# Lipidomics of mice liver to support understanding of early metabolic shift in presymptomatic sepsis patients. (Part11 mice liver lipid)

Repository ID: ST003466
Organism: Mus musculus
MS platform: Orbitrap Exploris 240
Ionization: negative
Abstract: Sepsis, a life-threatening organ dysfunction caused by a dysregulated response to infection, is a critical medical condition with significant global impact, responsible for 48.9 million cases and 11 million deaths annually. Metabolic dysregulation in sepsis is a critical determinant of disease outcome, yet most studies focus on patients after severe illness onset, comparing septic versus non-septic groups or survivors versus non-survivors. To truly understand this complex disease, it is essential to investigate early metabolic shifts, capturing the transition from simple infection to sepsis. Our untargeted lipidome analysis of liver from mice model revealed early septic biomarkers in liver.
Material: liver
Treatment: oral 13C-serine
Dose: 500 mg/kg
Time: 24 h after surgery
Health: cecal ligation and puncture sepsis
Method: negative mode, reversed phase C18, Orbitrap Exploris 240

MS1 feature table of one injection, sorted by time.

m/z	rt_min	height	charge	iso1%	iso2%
882.153	6.37	2.6e5	-	-	-
929.131	6.37	2.3e5	-	-	-
880.154	6.37	2.2e5	1	87	-
256.955	6.38	1.1e6	1	5	-
712.492	6.38	1.0e6	1	46	18
221.025	6.38	5.9e5	-	-	-
204.974	6.38	2.0e5	-	-	-
252.996	6.38	1.7e5	-	-	-
871.183	6.38	1.7e5	-	-	-
945.201	6.38	1.3e5	1	74	-
341.049	6.39	3.8e5	1	17	-
494.245	6.39	1.9e5	-	-	-
999.161	6.39	1.6e5	-	-	-
997.160	6.39	1.6e5	-	-	-
254.956	6.39	1.5e5	-	-	-
921.181	6.39	1.3e5	1	51	-
780.480	6.39	1.3e5	-	-	-
1084.147	6.40	1.6e5	1	94	60
205.840	6.40	1.3e5	-	-	-
299.002	6.42	5.5e5	-	-	-
769.148	6.42	4.4e5	1	68	-
219.845	6.42	2.6e5	-	-	-
873.159	6.42	2.4e5	1	76	64
607.328	6.42	1.5e5	-	-	-
956.073	6.44	3.7e5	1	80	-
959.072	6.44	3.4e5	1	93	-
221.842	6.44	1.9e5	-	-	-
937.124	6.44	1.8e5	-	-	-
207.837	6.44	1.4e5	-	-	-
954.049	6.45	2.6e5	-	-	-
288.936	6.45	2.5e5	-	-	-
863.163	6.47	9.6e5	-	-	-
865.163	6.47	6.2e5	1	52	-
979.132	6.47	4.1e5	1	53	-
502.859	6.47	1.5e5	-	-	-
434.871	6.47	1.3e5	-	-	-
830.494	6.48	5.4e5	1	67	-
310.931	6.48	2.4e5	-	-	-
898.482	6.48	2.1e5	-	-	-
248.900	6.49	2.0e5	-	-	-
812.523	6.50	5.5e5	1	75	-
768.188	6.50	3.8e5	-	-	-
813.193	6.50	3.4e5	3	119	-
773.532	6.50	3.3e5	-	-	-
743.155	6.50	3.3e5	-	-	-
744.152	6.50	3.2e5	-	-	-
773.144	6.51	1.1e6	1	54	-
662.109	6.51	1.0e6	-	-	-
864.163	6.51	9.3e5	-	-	-
203.082	6.51	7.0e5	-	-	-
784.063	6.51	4.6e5	-	-	-
372.901	6.51	4.4e5	-	-	-
960.452	6.51	4.1e5	-	-	-
782.067	6.51	3.7e5	-	-	-
776.067	6.52	6.1e5	1	58	-
644.126	6.52	4.9e5	-	-	-
878.076	6.53	7.4e5	-	-	-
816.072	6.53	7.3e5	-	-	-
843.148	6.53	7.0e5	-	-	-
842.146	6.53	6.5e5	-	-	-
737.495	6.53	5.8e5	-	-	-
868.048	6.53	5.5e5	1	78	101
880.075	6.53	5.4e5	-	-	-
842.068	6.53	3.5e5	-	-	-
567.088	6.54	1.0e6	1	51	61
740.545	6.54	1.0e6	1	39	-
663.107	6.54	6.8e5	-	-	-
203.074	6.54	6.7e5	-	-	-
754.177	6.54	6.6e5	-	-	-
781.067	6.54	6.2e5	-	-	-
783.063	6.54	5.7e5	-	-	-
742.155	6.54	5.4e5	-	-	-
719.190	6.54	4.4e5	-	-	-
867.124	6.54	2.8e5	-	-	-
775.066	6.55	1.1e6	-	-	-
868.531	6.55	8.2e5	-	-	-
201.071	6.55	6.6e5	-	-	-
325.184	6.55	5.0e5	-	-	-
826.101	6.55	4.2e5	-	-	-
227.494	6.55	4.0e5	-	-	-
769.188	6.55	4.0e5	-	-	-
766.096	6.55	3.7e5	-	-	-
936.521	6.55	3.3e5	-	-	-
750.165	6.57	8.5e5	-	-	-
611.132	6.57	7.6e5	1	54	43
930.501	6.57	6.5e5	-	-	-
785.059	6.57	3.1e5	-	-	-
788.542	6.58	9.5e5	-	-	-
378.918	6.60	2.8e5	-	-	-
440.889	6.61	4.4e5	-	-	-
789.543	6.61	3.5e5	-	-	-
545.346	6.61	3.1e5	-	-	-
894.547	6.61	1.7e5	-	-	-
563.334	6.62	3.7e5	-	-	-
421.226	6.62	3.5e5	-	-	-
931.678	6.62	3.3e5	1	48	25
311.169	6.62	3.2e5	-	-	-
502.859	6.62	2.8e5	-	-	-
954.123	6.62	2.6e5	-	-	-
248.960	6.62	2.4e5	-	-	-
867.184	6.62	2.3e5	-	-	-
343.994	6.62	2.0e5	-	-	-
248.900	6.62	1.6e5	-	-	-
856.522	6.62	1.5e5	-	-	-
869.184	6.62	1.5e5	-	-	-
791.518	6.62	1.5e5	-	-	-
222.028	6.62	1.4e5	-	-	-
558.215	6.63	8.8e5	1	36	-
550.183	6.63	8.8e5	1	31	-
590.333	6.63	6.5e5	-	-	-
597.304	6.63	5.0e5	1	37	10
569.195	6.63	4.6e5	-	-	-
600.225	6.63	4.5e5	1	41	62
239.949	6.63	3.3e5	-	-	-
310.931	6.63	3.1e5	-	-	-
887.671	6.63	3.1e5	1	60	-
215.868	6.63	2.6e5	-	-	-
544.194	6.63	2.1e5	-	-	-
217.866	6.63	2.1e5	-	-	-
514.276	6.63	2.0e5	-	-	-
229.920	6.63	1.7e5	-	-	-
519.327	6.63	1.7e5	-	-	-
297.153	6.63	1.5e5	-	-	-
485.273	6.63	1.5e5	-	-	-
592.194	6.63	1.4e5	-	-	-
207.837	6.63	1.4e5	-	-	-
544.350	6.63	1.3e5	-	-	-
575.357	6.63	1.2e5	-	-	-
242.944	6.64	5.5e5	-	-	-
288.936	6.64	3.9e5	1	20	-
508.876	6.64	2.4e5	-	-	-
531.350	6.64	1.7e5	-	-	-
610.254	6.64	1.5e5	-	-	-
226.966	6.64	1.4e5	-	-	-
208.977	6.65	1.5e5	-	-	-
868.187	6.65	1.5e5	-	-	-
557.221	6.66	4.0e5	-	-	-
219.845	6.66	2.5e5	-	-	-
1097.217	6.66	1.7e5	1	54	-
207.976	6.67	4.3e5	-	-	-
221.842	6.67	1.5e5	-	-	-
877.524	6.69	2.5e5	1	54	-
953.122	6.69	2.3e5	-	-	-
737.536	6.69	1.8e5	-	-	-
1095.219	6.69	1.5e5	1	102	-
945.511	6.69	1.3e5	1	56	-
815.554	6.70	5.0e5	1	46	-
909.520	6.70	1.4e5	1	86	-
1117.496	6.70	1.3e5	1	56	-
799.141	6.71	2.2e5	-	-	-
387.097	6.71	1.5e5	-	-	-
987.538	6.72	4.1e5	-	-	-
314.079	6.72	2.4e5	-	-	-
955.121	6.72	2.3e5	-	-	-
315.075	6.72	1.5e5	-	-	-
934.131	6.72	1.3e5	1	77	-
224.028	6.73	1.7e5	-	-	-
1003.517	6.73	1.3e5	-	-	-
902.522	6.74	6.2e5	1	59	25
842.531	6.74	5.3e5	-	-	-
743.138	6.74	1.9e5	1	73	-
985.541	6.74	1.6e5	-	-	-
879.214	6.75	1.0e6	1	53	26
313.078	6.75	9.6e5	-	-	-
964.540	6.75	3.6e5	-	-	-
745.117	6.75	2.6e5	1	64	60
240.059	6.75	2.2e5	-	-	-
863.537	6.75	1.5e5	-	-	-
223.028	6.76	1.1e6	-	-	-
934.521	6.76	4.2e5	1	66	-
491.359	6.76	3.2e5	1	35	-
790.530	6.76	2.6e5	-	-	-
241.056	6.76	1.7e5	-	-	-
212.644	6.76	1.4e5	-	-	-
742.520	6.76	1.2e5	-	-	-
803.195	6.77	4.8e5	1	71	66
655.067	6.77	2.8e5	1	54	53
843.533	6.78	2.7e5	1	28	-
841.535	6.79	6.8e5	-	-	-
867.549	6.79	4.8e5	1	55	-
982.524	6.79	4.6e5	-	-	-
965.544	6.79	2.9e5	-	-	-
984.538	6.79	2.3e5	-	-	-
909.549	6.79	2.2e5	1	45	-
377.273	6.79	1.2e5	-	-	-
298.047	6.81	1.5e5	-	-	-
900.151	6.81	1.3e5	-	-	-
239.949	6.82	9.7e5	-	-	-
231.932	6.82	4.6e5	-	-	-
976.131	6.82	4.5e5	1	92	58
1055.535	6.82	3.9e5	1	47	-
1037.494	6.82	2.8e5	1	72	-
522.195	6.82	2.4e5	-	-	-
1041.487	6.82	2.3e5	-	-	-
445.084	6.82	2.1e5	-	-	-
891.176	6.82	1.5e5	-	-	-
968.103	6.82	1.5e5	-	-	-
1109.473	6.82	1.5e5	-	-	-
809.100	6.82	1.3e5	-	-	-
981.521	6.83	1.1e6	-	-	-
801.126	6.83	5.7e5	1	75	-
371.066	6.83	5.5e5	1	31	20
806.495	6.83	3.3e5	1	63	-
239.903	6.83	2.0e5	-	-	-
909.519	6.83	1.7e5	-	-	-
983.526	6.83	1.7e5	-	-	-
971.497	6.83	1.4e5	-	-	-
875.145	6.84	2.9e5	1	83	-
868.465	6.84	2.3e5	1	53	-
1064.486	6.84	1.7e5	1	73	-
465.247	6.84	1.3e5	-	-	-
986.534	6.85	7.7e5	-	-	-
1048.505	6.85	6.7e5	1	66	28
297.047	6.85	6.2e5	-	-	-
814.560	6.85	5.3e5	-	-	-
849.110	6.85	3.7e5	1	73	54
808.103	6.85	2.0e5	-	-	-
910.516	6.85	1.6e5	1	49	-
892.176	6.85	1.5e5	-	-	-
988.542	6.85	1.4e5	-	-	-
908.518	6.86	3.5e5	-	-	-
1110.475	6.86	2.2e5	1	76	38
970.494	6.86	2.1e5	-	-	-
1178.463	6.86	1.9e5	1	56	28
1002.511	6.86	1.8e5	-	-	-
966.543	6.86	1.3e5	-	-	-
1116.493	6.87	2.7e5	1	61	32
750.529	6.87	1.9e5	1	47	-
971.170	6.87	1.4e5	1	49	-
1055.045	6.87	1.4e5	1	104	90
976.506	6.87	1.3e5	-	-	-
929.131	6.88	4.8e5	1	81	103
1145.095	6.88	1.6e5	1	98	96
1054.523	6.88	1.5e5	-	-	-
1007.148	6.89	8.5e5	1	85	87
252.997	6.89	2.7e5	-	-	-
956.151	6.90	2.3e5	1	83	68
799.137	6.90	1.6e5	1	55	-
204.974	6.91	2.1e5	-	-	-
1083.158	6.92	1.8e5	-	-	-
228.960	6.94	2.5e5	-	-	-
229.874	6.94	1.3e5	-	-	-
502.137	6.94	1.2e5	-	-	-
1085.144	6.95	1.2e5	-	-	-
1081.166	6.96	1.7e5	1	90	-
782.637	6.97	5.7e5	1	46	12
271.007	6.97	1.9e5	-	-	-
788.521	6.97	1.6e5	1	58	-
960.536	6.97	1.5e5	-	-	-
299.002	6.98	7.8e5	-	-	-
967.173	6.98	5.6e5	1	80	75
346.018	6.98	5.1e5	1	17	-
866.547	6.98	4.4e5	-	-	-
996.504	6.98	1.5e5	-	-	-
877.124	6.99	7.3e5	1	82	71
607.328	6.99	2.3e5	-	-	-
893.565	6.99	1.7e5	-	-	-
1084.151	6.99	1.4e5	-	-	-
1136.492	6.99	1.3e5	1	71	41
990.555	6.99	1.3e5	1	74	50
493.242	7.00	1.1e6	1	30	7
1006.533	7.00	8.2e5	1	62	23
1074.521	7.00	4.1e5	1	72	29
856.510	7.00	3.7e5	1	62	23
918.481	7.00	2.5e5	1	60	39
928.539	7.00	2.4e5	1	70	32
1142.509	7.00	1.9e5	1	64	27
923.130	7.00	1.5e5	1	72	-
961.544	7.00	1.5e5	1	58	-
297.047	7.01	4.4e5	-	-	-
1012.550	7.01	4.3e5	1	61	21
986.471	7.01	1.6e5	1	65	39
803.196	7.02	4.5e5	1	71	60
371.066	7.02	2.8e5	-	-	-
306.937	7.02	1.5e5	-	-	-
867.188	7.02	1.3e5	1	80	87
924.499	7.04	1.5e5	1	65	-
947.177	7.06	5.4e5	1	83	76
712.492	7.06	3.4e5	1	45	13
254.957	7.06	1.8e5	-	-	-
871.184	7.07	1.7e5	1	53	-
341.049	7.08	4.0e5	-	-	-
219.845	7.08	3.3e5	-	-	-
221.842	7.08	2.4e5	-	-	-
873.158	7.08	1.9e5	1	69	-
205.840	7.08	1.4e5	-	-	-
207.837	7.08	1.3e5	-	-	-
502.859	7.10	1.3e5	-	-	-
434.872	7.11	1.2e5	-	-	-
288.936	7.12	2.5e5	-	-	-
378.918	7.12	1.5e5	-	-	-
304.914	7.13	8.3e5	1	8	-
242.943	7.13	4.1e5	-	-	-
440.889	7.13	2.5e5	-	-	-
372.901	7.13	2.1e5	-	-	-
701.297	7.13	1.3e5	1	72	-
817.229	7.13	1.3e5	-	-	-
896.089	7.15	1.0e6	1	78	-
859.198	7.15	8.1e5	1	69	70
888.061	7.15	4.0e5	1	53	57
901.246	7.15	3.0e5	1	69	49
886.060	7.15	3.0e5	1	74	-
844.531	7.15	2.3e5	1	57	-
310.931	7.15	1.9e5	-	-	-
931.202	7.15	1.6e5	1	60	46
508.876	7.15	1.5e5	-	-	-
570.846	7.15	1.3e5	-	-	-
906.118	7.16	8.5e5	1	72	95
933.129	7.16	2.9e5	1	79	69
790.539	7.16	2.2e5	1	72	-
948.071	7.16	1.7e5	1	63	55
854.139	7.16	1.6e5	-	-	-
946.070	7.16	1.4e5	1	73	-
906.502	7.16	1.3e5	1	44	-
937.176	7.17	5.3e5	1	71	63
855.136	7.17	1.6e5	1	67	43
956.103	7.17	1.5e5	1	75	81
853.134	7.17	1.5e5	-	-	-
815.232	7.18	2.3e5	1	76	-
931.147	7.18	2.0e5	1	71	-
1021.522	7.19	3.7e5	1	53	-
916.147	7.19	3.6e5	1	65	46
943.508	7.19	1.6e5	1	44	-
863.162	7.20	5.9e5	1	78	71
1083.494	7.20	3.8e5	1	47	24
983.517	7.20	2.2e5	1	58	-
970.521	7.20	1.6e5	-	-	-
969.511	7.20	1.5e5	-	-	-
1015.507	7.21	7.8e5	1	61	24
727.108	7.21	5.8e5	1	67	54
1001.519	7.21	2.6e5	1	49	24
1086.476	7.21	1.5e5	1	51	-
554.479	7.21	1.4e5	-	-	-
622.466	7.21	1.2e5	-	-	-
878.523	7.22	3.3e5	-	-	-
802.126	7.22	2.4e5	-	-	-
585.328	7.22	1.6e5	-	-	-
946.493	7.22	1.3e5	-	-	-
893.155	7.23	5.6e5	1	81	67
877.214	7.23	5.1e5	1	81	-
820.155	7.23	4.8e5	1	42	21
595.121	7.23	3.2e5	1	45	-
880.214	7.23	2.0e5	-	-	-
1044.175	7.23	1.3e5	-	-	-
895.550	7.24	1.0e6	-	-	-
297.047	7.24	7.4e5	1	20	19
957.521	7.24	6.1e5	-	-	-
371.066	7.24	5.7e5	-	-	-
818.531	7.24	2.8e5	-	-	-
801.126	7.24	2.6e5	-	-	-
231.932	7.24	2.3e5	-	-	-
940.540	7.24	2.0e5	-	-	-
803.105	7.24	1.9e5	1	74	57
299.026	7.24	1.5e5	-	-	-
203.087	7.25	4.3e5	-	-	-
902.591	7.25	2.3e5	1	61	-
225.025	7.25	1.4e5	-	-	-
223.028	7.27	9.5e5	-	-	-
1027.230	7.27	3.9e5	1	79	95
762.435	7.27	3.7e5	-	-	-
889.561	7.27	3.5e5	-	-	-
879.526	7.27	1.8e5	1	51	-
313.078	7.28	3.9e5	-	-	-
201.071	7.28	2.7e5	-	-	-
421.226	7.28	1.9e5	-	-	-
372.066	7.28	1.8e5	-	-	-
224.028	7.28	1.6e5	-	-	-
240.059	7.28	1.3e5	-	-	-
373.062	7.28	1.3e5	-	-	-
685.481	7.29	2.1e5	-	-	-
881.213	7.29	1.3e5	-	-	-
805.195	7.30	7.6e5	-	-	-
879.214	7.30	3.9e5	-	-	-
890.252	7.30	2.5e5	-	-	-
203.074	7.30	2.3e5	-	-	-
862.433	7.30	1.5e5	-	-	-
907.431	7.30	1.4e5	1	77	-
949.440	7.30	1.2e5	-	-	-
876.490	7.31	2.3e5	1	73	-
806.195	7.33	4.7e5	1	38	-
491.359	7.33	3.9e5	1	37	-
817.534	7.33	3.4e5	-	-	-
889.251	7.33	3.2e5	-	-	-
891.250	7.33	1.8e5	1	59	-
767.534	7.34	1.4e5	-	-	-
941.543	7.34	1.4e5	-	-	-
956.517	7.35	1.0e6	-	-	-
969.173	7.35	2.1e5	-	-	-
911.568	7.35	1.8e5	1	69	-
816.530	7.36	6.3e5	-	-	-
898.483	7.36	4.3e5	1	44	28
960.452	7.36	4.3e5	1	58	-
877.124	7.36	3.6e5	1	86	-
896.553	7.36	3.4e5	-	-	-
860.474	7.36	2.9e5	1	57	-
846.471	7.36	2.3e5	1	70	-
958.524	7.36	2.3e5	-	-	-
896.487	7.36	2.3e5	1	76	-
884.519	7.36	1.8e5	-	-	-
880.123	7.36	1.5e5	1	59	-
